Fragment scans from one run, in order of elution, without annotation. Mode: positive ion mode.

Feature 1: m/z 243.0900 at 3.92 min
mass/charge	Relative
84.0443	4.6
105.0698	11.9
163.0751	7.4
173.0487	6.5
173.8130	5.1
187.0750	5.9
188.9647	4.7
221.2389	5.7
225.0800	6.6
243.0909	100.0

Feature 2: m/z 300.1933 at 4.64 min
mass/charge	Relative
57.0805	3.7
67.0547	5.0
91.8672	5.3
111.8691	4.5
123.1166	5.6
268.9569	5.2
300.1933	100.0

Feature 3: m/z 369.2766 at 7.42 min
mass/charge	Relative
57.0703	5.0
69.0701	13.0
81.0700	10.2
91.8680	10.8
95.0855	11.3
110.8679	5.1
170.1845	5.5
292.2906	6.1
357.3452	6.3
369.2726	100.0

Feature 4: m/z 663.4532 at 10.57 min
mass/charge	Relative
57.0704	27.2
251.0478	3.6
327.0780	38.1
383.1411	62.5
439.2030	69.0
495.2654	100.0
551.3289	39.8
607.3903	13.0

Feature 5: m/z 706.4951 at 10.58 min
mass/charge	Relative
57.0703	23.3
327.0788	17.0
383.1405	44.9
439.2030	56.3
495.2653	100.0
551.3289	50.7
571.6951	5.3
607.3888	31.9
663.4623	11.6

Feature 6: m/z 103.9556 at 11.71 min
mass/charge	Relative
62.9295	100.0

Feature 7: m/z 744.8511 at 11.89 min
mass/charge	Relative
64.9778	56.2
90.9767	6.0
91.8666	7.5
139.1592	4.1
158.9642	6.7
200.9522	100.0
226.9513	5.2
336.9261	19.7
404.9127	5.1
735.0118	3.7

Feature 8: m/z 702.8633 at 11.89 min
mass/charge	Relative
83.0584	4.1
90.9767	45.7
102.0104	3.5
158.9641	60.1
226.9515	100.0
278.9447	4.1
331.0312	4.3
362.9253	13.4

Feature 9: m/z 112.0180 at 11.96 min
mass/charge	Relative
70.9421	70.0
88.0043	6.4
88.9524	48.4
89.0020	100.0
95.0604	3.5
98.0073	41.4
106.9629	12.8

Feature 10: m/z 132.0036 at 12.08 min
mass/charge	Relative
62.9295	27.9
72.9374	100.0
88.0043	13.6
90.9033	24.9
90.9478	72.2
99.0033	18.2
108.9583	19.9
113.9638	71.6
121.9662	23.5
122.0192	36.5

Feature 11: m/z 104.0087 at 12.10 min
mass/charge	Relative
60.9869	5.2
62.9295	46.2
78.9972	14.1
97.0076	100.0
99.0033	8.1

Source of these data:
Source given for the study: environmental samples
Acquired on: Q Exactive
Study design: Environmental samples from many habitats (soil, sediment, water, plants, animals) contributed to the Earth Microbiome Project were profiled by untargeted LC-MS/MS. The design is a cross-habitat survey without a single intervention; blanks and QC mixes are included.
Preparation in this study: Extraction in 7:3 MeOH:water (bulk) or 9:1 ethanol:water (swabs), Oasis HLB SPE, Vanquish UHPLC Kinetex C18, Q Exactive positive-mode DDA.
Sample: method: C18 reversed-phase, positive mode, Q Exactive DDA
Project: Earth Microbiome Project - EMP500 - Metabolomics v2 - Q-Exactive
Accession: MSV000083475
